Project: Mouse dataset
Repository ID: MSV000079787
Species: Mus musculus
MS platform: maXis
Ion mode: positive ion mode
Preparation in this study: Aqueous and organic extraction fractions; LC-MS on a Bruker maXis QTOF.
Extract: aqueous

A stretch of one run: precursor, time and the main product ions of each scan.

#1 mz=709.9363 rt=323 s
strong (>30%): 120.0802 129.1012 186.1257 212.1010 214.1185 244.1644 546.8427
medium (5-30%): 110.0732 136.0735 183.1471 215.1207 226.1545 229.1183 240.0958 244.1331 258.1071 325.1846 327.2040 353.2413 357.1740 357.2410 428.2086 453.2415 470.3242 524.2830 533.3195 547.3345 623.3558

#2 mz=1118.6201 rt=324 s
strong (>30%): 129.1026 284.1367 326.2438 385.1789 513.2507 531.2543 532.2560 694.3087 695.3304 1118.6191
medium (5-30%): 227.1675 229.1105 260.1097 263.1279 275.1369 277.1457 371.2673 386.1918 403.1959 414.2419 425.3171 514.2421 520.2708 541.3306 561.3649 677.3212 994.6446 1100.0592

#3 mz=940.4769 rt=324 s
strong (>30%): 129.1031 258.1083 357.1729 428.2122 940.4821
medium (5-30%): 101.0689 104.0541 110.0711 173.1248 187.1402 201.1252 242.1836 256.1293 259.1028 274.1388 337.2516 340.2104 393.1782 474.2230 496.2676 508.2130 536.2542 584.2411 654.2914 655.2842 677.3266 812.9413 884.4409

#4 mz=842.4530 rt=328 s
strong (>30%): 129.1027 217.1336 485.3067 750.3994 750.8956
medium (5-30%): 110.0693 120.0793 130.0892 136.0742 149.0748 159.0927 185.0915 201.1213 216.0952 226.1175 227.1775 244.0928 245.1289 261.1598 300.1133 334.1470 339.2006 431.2056 486.3076 496.2838 584.3728 751.3984 797.4823

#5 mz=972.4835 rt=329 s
strong (>30%): 501.1827 572.2133 643.2543
medium (5-30%): 130.0511 136.0765 150.0530 157.1349 201.1195 215.1405 284.1325 341.1841 358.1593 371.2535 388.0974 473.1823 502.2435 532.3530 573.2200 644.2482 645.2534 756.3405 757.3455 758.3535 798.2947 833.9144 855.4089 856.4142 970.0381

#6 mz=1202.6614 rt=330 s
strong (>30%): 318.1794 429.2687 528.2699 532.2729 645.3617 675.3312 774.4009 775.4023 1202.6666
medium (5-30%): 120.0818 201.1271 231.1668 362.1729 389.2477 399.2195 409.2064 417.2467 430.2726 447.2267 558.3040 559.3037 627.3387 646.3596 776.4030 1054.5732 1055.5552 1071.5632 1072.5776

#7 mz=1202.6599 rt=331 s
strong (>30%): 362.1688 429.2698 430.2642 558.3118 645.3575 675.3260 774.4013 775.4037 1202.6525
medium (5-30%): 120.0833 213.1576 231.1683 300.1988 318.1740 417.2302 528.2681 546.2888 547.2928 604.2979 627.3644 647.3619 677.3115 746.4097 746.4218 776.4163 1000.5289 1071.5608 1072.5673

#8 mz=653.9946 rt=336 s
strong (>30%): 110.0714 120.0784 129.1012 136.0733 175.1182 186.1235 187.1426 195.0882 197.1007 197.1198 200.1401 203.0654 215.1368 260.1058 284.1223 300.1164 358.1539 489.2902 601.3604
medium (5-30%): 102.0556 243.1315 244.1615 257.1566 271.1777 373.2506 488.2878 602.3704 604.3804

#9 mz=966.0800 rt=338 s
strong (>30%): 129.1012 157.1299 173.0910 185.1294 200.1038 200.1374 201.1222 212.1000 226.1151 226.1577 227.1719 244.1666 296.1947 314.1442 314.2059 325.1852 357.2479 385.2397 470.3327 513.3070 525.2878 623.3462 627.3331 726.4130 736.4400 839.4897 849.5114 966.0791

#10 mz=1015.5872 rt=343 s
strong (>30%): 462.2649 463.2696 480.2749
medium (5-30%): 337.2498 464.2661 481.2779 498.2852 499.2865 516.2961
weak (<5%): 319.2391 482.2764

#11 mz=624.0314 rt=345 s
strong (>30%): 622.0285
medium (5-30%): 540.0040

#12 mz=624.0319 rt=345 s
strong (>30%): 622.0286
medium (5-30%): 540.0045
weak (<5%): 477.9884

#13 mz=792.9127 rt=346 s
strong (>30%): 337.2502 462.2654 463.2681 500.2134
medium (5-30%): 126.0214 208.0622 209.1288 227.1409 248.0928 319.2406 338.2517 464.2680 480.2729 498.2827 501.2130 502.2557 518.2228 520.2671 537.2334 538.2742 554.2429 560.2592
weak (<5%): 227.1765 481.2814 519.2252 536.2322 539.2868 555.2448

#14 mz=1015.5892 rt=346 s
strong (>30%): 462.2644 463.2691 480.2766
medium (5-30%): 120.0800 126.0215 319.2378 337.2519 338.2542 464.2746 481.2767 498.2852 499.3002 516.2970 517.3008
weak (<5%): 465.2846 484.2513 500.2260 538.2746 862.4485

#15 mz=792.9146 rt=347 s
strong (>30%): 462.2641 463.2669
medium (5-30%): 126.0210 129.0994 213.1636 227.1413 319.2430 337.2500 338.2545 352.1499 464.2706 480.2725 481.2775 498.2864 500.2141 501.2139 502.2256 502.2506 516.2980 518.2217 520.2723 536.2377 538.2803 539.2819 554.2391 555.2510 560.2615
weak (<5%): 484.2448

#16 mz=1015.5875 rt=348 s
strong (>30%): 462.2624 463.2690 480.2744
medium (5-30%): 126.0229 213.1689 312.1443 337.2526 338.2506 464.2708 465.2750 481.2773 482.2780 498.2849 499.2877 500.2861 516.2973 517.2960 518.3131 538.2678 539.2811 554.2449 847.7656 848.0842 1009.5357
weak (<5%): 145.0988 442.1614 502.2573 759.3742

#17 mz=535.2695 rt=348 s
strong (>30%): 148.0027 337.2515 395.2538 413.2629 462.2657 463.2675 484.2465 500.2107 502.2535
medium (5-30%): 126.0207 159.1159 199.1460 208.0634 209.1324 213.1646 227.1420 319.2427 320.2396 338.2559 359.2341 377.2426 464.2665 485.2525 501.2144 503.2540 518.2250 519.2209 520.2657

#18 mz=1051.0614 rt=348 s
strong (>30%): 462.2653 480.2769 538.2780
medium (5-30%): 126.0205 337.2497 413.2654 463.2715 464.2634 481.2816 484.2506 498.2859 499.2927 500.2105 503.2563 516.2969 518.2170 520.2677 521.2728 534.2037 536.2457 539.2803 554.2419 560.2634 979.4764 1031.5702 1033.5099 1034.5061 1034.5566

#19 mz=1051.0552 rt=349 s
strong (>30%): 462.2660 480.2793 538.2774
medium (5-30%): 126.0219 337.2510 395.2521 413.2628 463.2685 464.2699 481.2809 482.2753 484.2478 498.2835 499.2895 500.2093 501.2079 502.2555 516.2876 520.2692 521.2668 536.2365 539.2828 540.2762 554.2477 560.2574 1017.5382 1031.5793 1033.5242

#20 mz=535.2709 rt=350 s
strong (>30%): 148.0029 337.2513 395.2537 413.2613 462.2641 463.2665 484.2456 500.2108 502.2590
medium (5-30%): 126.0223 185.1312 199.1462 208.0624 209.1320 213.1604 227.1401 227.1790 229.1505 319.2437 338.2538 377.2419 464.2646 480.2771 501.2177 503.2596 518.2234 519.2275 520.2640

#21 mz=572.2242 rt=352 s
strong (>30%): 516.1848 517.1909 534.1937 554.2397
medium (5-30%): 130.0919 143.1148 166.0769 201.1093 289.1694 421.2235 426.0037 463.7495 484.2736 514.1734 518.2010 520.1823 535.1962 536.1915 536.2365 537.1885 537.2394 552.2073 553.2082 554.7466 555.2432 556.2472 570.2167 572.2305

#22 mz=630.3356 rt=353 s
strong (>30%): 110.0711 120.0779 129.1018 157.1310 185.1630 213.1605 218.1470 414.1820 444.2638 529.1943 546.3206
medium (5-30%): 140.0688 159.0896 159.1137 212.0990 235.1061 257.1422 317.2192 342.1794 343.1936 380.2118 392.1976 415.1827 424.1531 470.2453 538.2524 539.2648 555.2380

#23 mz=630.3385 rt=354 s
strong (>30%): 110.0704 120.0792 185.1641 201.1073 218.1442 235.1072
medium (5-30%): 129.1014 130.0876 147.1131 153.0975 156.0783 211.1445 213.1581 229.1010 257.1404 258.1393 263.1019 267.1013 285.1293 311.1776 343.1969 369.1509 396.1630 414.1780 444.2555 501.2099 529.1973 554.2446

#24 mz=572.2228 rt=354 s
strong (>30%): 516.1838 534.1876 552.2096 554.2441
medium (5-30%): 132.0789 148.0053 148.1167 158.0912 201.1269 229.1588 300.1572 337.2584 355.2614 418.1375 462.2594 496.3500 500.1528 503.1422 512.2047 514.1586 517.1876 535.2062 536.2193 553.2054 555.2471 556.2463 565.6907 570.2215

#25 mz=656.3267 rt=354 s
strong (>30%): 171.0806 173.1279 554.2436
medium (5-30%): 120.0846 128.1043 129.1022 143.1153 147.9956 169.1313 174.1311 197.1261 199.0657 201.1192 217.1255 219.0792 227.1837 239.1458 244.1601 247.0733 316.1469 330.1758 344.1494 416.2350 454.2332 518.2441 572.2170 590.3502 593.3145

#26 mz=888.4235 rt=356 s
strong (>30%): 462.2603 463.2697 740.3620 888.4256
medium (5-30%): 102.0547 129.1000 147.1084 197.1260 201.1234 202.0824 209.1301 226.1239 227.1731 244.1280 292.1307 311.1402 337.2510 500.2050 503.2606 519.2872 520.2523 554.2418 555.2430 560.2549 606.8555 731.4088 750.8536 857.0582

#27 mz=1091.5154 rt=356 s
strong (>30%): 120.0802 337.2505 462.2661 463.2704 538.2740 560.2624 1088.4873 1091.5262
medium (5-30%): 101.0711 129.1016 295.2311 318.2044 319.2413 358.2244 373.1843 464.2584 465.2756 480.2720 498.2913 502.2378 517.1793 521.2829 538.2032 554.2490 614.3301 675.3263 702.9758 918.4518

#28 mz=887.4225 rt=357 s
strong (>30%): 337.2515 462.2650 887.4147
medium (5-30%): 110.0694 129.1011 167.0788 173.0906 216.0957 217.0892 226.1171 227.1843 277.1190 342.1464 353.2096 440.0974 463.2652 480.2696 500.2103 554.2441 555.2338 560.2648 569.8497 740.3701 760.8938 815.4081 822.0912 825.0092 865.4861

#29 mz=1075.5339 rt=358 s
strong (>30%): 462.2634 498.2877 520.2665 538.2750 560.2596 561.2630 824.4382 1055.5377 1075.5305
medium (5-30%): 120.0788 129.1064 136.0795 199.1487 228.1368 326.1673 463.2695 500.2021 502.2697 539.2926 555.2422 633.3068 816.4284 816.9125 820.8877 903.1456 903.4769 922.3461 940.5372

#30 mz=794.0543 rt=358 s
strong (>30%): 129.1007 173.1276 201.1242 316.1483 337.2562 462.2657 554.2457 560.2695
medium (5-30%): 120.0817 126.0208 174.1316 229.1176 286.1408 318.1587 338.2500 342.1443 357.1688 473.2797 480.2765 518.2158 520.2661 532.1853 538.2743 584.3373 667.8452 668.3518 732.3522 768.3620

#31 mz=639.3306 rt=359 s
strong (>30%): 110.0709 120.0821 129.1033 136.0773 229.1533 251.1476 302.1545 398.2185 554.2412
medium (5-30%): 145.0950 147.1109 155.0794 166.0626 166.0874 201.1210 209.0927 223.1533 230.1609 251.1147 267.1476 300.1893 405.2083 482.2947 500.7837 535.2587 536.2303 545.2817 627.3337

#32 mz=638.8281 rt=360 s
strong (>30%): 201.1235 229.1533 398.2185 554.2445
medium (5-30%): 120.0816 129.1031 155.0772 165.1039 166.0623 167.0789 187.1055 200.1483 211.1467 227.1711 229.1140 234.1241 246.1504 252.1076 315.2032 369.1931 373.1900 399.2227 416.2295 432.2137 437.1952 536.2337 545.2856 592.2103

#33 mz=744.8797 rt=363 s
strong (>30%): 120.0817 130.0485 147.0757 260.1596 488.2514 554.2480
medium (5-30%): 110.0728 129.1041 136.0754 175.1154 185.1633 187.1412 197.1637 207.1088 213.0866 215.1353 229.1017 229.1528 243.1315 244.1040 295.1487 312.1546 342.1883 529.1968 557.3614 603.3203 741.3394 741.3605

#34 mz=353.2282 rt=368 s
strong (>30%): 353.2267
medium (5-30%): 107.0977 120.0777 122.1101 133.0644 143.0074 154.9442 168.0940 169.0786 173.1292 181.0476 184.1213 186.1143 196.0169 212.1573 222.1070 224.1702 226.1592 245.1336 247.9241 247.9585 254.9773 263.0421 269.1291 271.0588 311.0982 322.0967 334.1006

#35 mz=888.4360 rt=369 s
strong (>30%): 129.1006 136.0758 241.0816 330.1282 401.1634 554.2440 888.4236
medium (5-30%): 120.0793 137.0773 139.0839 159.0886 171.1134 187.1466 214.1165 229.1099 242.0854 259.0912 284.1570 285.1535 331.1303 462.2625 463.2632 500.2431 555.2469 560.2620 561.2670 824.5302 874.4899

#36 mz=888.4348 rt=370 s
strong (>30%): 129.1017 136.0744 330.1268 401.1670 500.2361 554.2496 888.4271
medium (5-30%): 102.0547 104.0506 120.0794 159.0898 169.0979 187.0684 197.1326 201.1219 226.1160 231.1266 234.1262 241.0838 249.1647 298.1344 302.1289 344.1430 399.2315 462.2641 463.2686 555.2430 560.2689

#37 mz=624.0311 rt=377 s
strong (>30%): 622.0291
medium (5-30%): 540.0049
weak (<5%): 477.9891

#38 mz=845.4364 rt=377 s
strong (>30%): 104.0535 120.0820 129.1008 136.0753 173.1261 186.1231 199.1069 201.0981 201.1220 219.1334 237.1186 242.1488 267.1075 270.1766 329.1792 427.2462 462.2687 470.2436 554.2454 595.3172 688.3666 717.4339 741.3456
medium (5-30%): 155.1143 230.1065 244.1669 286.1352 499.2759

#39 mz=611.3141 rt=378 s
strong (>30%): 201.1223 229.1198 554.2358 572.2168
medium (5-30%): 110.0710 120.0767 129.1007 130.1079 136.0770 159.1114 165.1192 183.1513 202.1242 215.1350 217.0803 225.1232 243.1278 249.1541 373.2808 378.1738 380.1491 381.1395 465.2463 518.1889 536.1918 555.2166 569.2277 573.2160

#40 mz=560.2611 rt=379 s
strong (>30%): 506.2317 560.2620
medium (5-30%): 48.9833 120.0646 123.1172 126.0181 130.0898 171.1162 183.1530 201.1190 227.0619 229.1217 234.1691 319.2347 330.1984 337.2519 345.0584 422.4748 486.1970 492.5562 506.2946 507.2338 524.2479 525.2351 536.2261 548.2939 554.2386 558.2326

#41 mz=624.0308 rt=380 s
strong (>30%): 622.0287
medium (5-30%): 540.0051
weak (<5%): 477.9889 558.0142

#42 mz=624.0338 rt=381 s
strong (>30%): 622.0278
medium (5-30%): 540.0051
weak (<5%): 475.9930 477.9885

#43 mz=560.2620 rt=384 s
strong (>30%): 245.1335 312.1345 526.2659 557.2540 560.2611
medium (5-30%): 94.0687 136.0753 151.0498 157.1069 159.1164 195.0821 226.1544 228.1328 229.1241 229.1765 243.1367 318.1406 337.2468 466.0630 503.2541 506.2299 516.3075 518.2982 520.2992 522.2606 538.7731 554.2570 558.2309

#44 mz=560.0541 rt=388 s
strong (>30%): 129.1006 130.1059 136.0747 183.1092 201.1224 229.1185 287.1329 518.2932 538.2461
medium (5-30%): 120.0811 186.1284 199.1813 215.1343 228.1332 231.0979 260.1380 270.1833 287.1832 312.1309 339.1613 342.1867 388.1843 389.1875 400.1905 445.7608 464.2774 506.2318 558.2449

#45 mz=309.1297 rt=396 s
strong (>30%): 109.1031 222.9809 309.1294
medium (5-30%): 91.0569 105.0675 136.9166 145.0998 146.1113 147.1182 181.9793 182.9889 189.9431 196.9431 199.9869 200.1625 206.0706 215.1507 216.1883 222.0804 228.2140 236.1010 242.0107 243.1217 262.1260 279.1393 292.0487 300.0598

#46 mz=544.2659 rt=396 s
strong (>30%): 508.2514 526.2538 544.2656
medium (5-30%): 133.1076 215.1828 226.0149 242.0089 274.1772 339.2692 340.2730 341.2760 392.7463 440.7199 470.1954 500.1959 506.2343 509.2414 510.2864 518.1987 522.2593 524.2440 527.2531 538.1953 538.2499 539.2379 539.2773 541.2458 542.2379

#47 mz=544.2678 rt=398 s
strong (>30%): 544.2654
medium (5-30%): 110.0277 177.1033 201.1277 202.1185 208.0638 213.0888 222.0981 337.2480 338.2312 342.0555 363.0471 400.3236 467.3185 481.2486 503.2558 506.2281 507.2310 508.2434 510.2318 518.1993 520.2413 524.2316 526.2536 527.2451 528.2440 538.2563 542.2499

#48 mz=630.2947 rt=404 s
strong (>30%): 538.2493 539.2549
medium (5-30%): 102.0547 129.1040 154.0461 168.1094 169.1328 189.0881 201.1171 290.1629 293.2076 351.1628 446.7018 447.2572 451.1747 463.1928 504.2163 520.2455 536.2433 537.1664 540.2486 544.2657 551.2662 556.2617 557.2676 558.2604 605.2548 624.4108

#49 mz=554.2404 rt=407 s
strong (>30%): 554.2443
medium (5-30%): 102.0566 120.0819 131.0814 151.0987 167.0377 187.1392 191.0109 253.0867 254.1516 261.1636 324.9604 330.2556 366.2507 376.1124 380.7116 381.7920 393.1604 394.0883 408.6931 422.1518 440.3006 477.1270 503.1801 518.2134 536.2349 537.2310 538.2452

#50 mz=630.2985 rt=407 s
strong (>30%): 538.2472 539.2503
medium (5-30%): 110.0713 189.0936 191.1765 222.0625 231.1305 269.1616 270.1135 314.1454 413.7338 432.1412 468.1995 488.2503 500.0313 520.2426 529.2826 536.2325 538.3623 540.2541 556.2532 557.2627 565.2083 594.2059 595.2106 605.7004 612.9958 621.2424

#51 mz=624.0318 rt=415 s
strong (>30%): 622.0284
medium (5-30%): 540.0048
weak (<5%): 477.9892
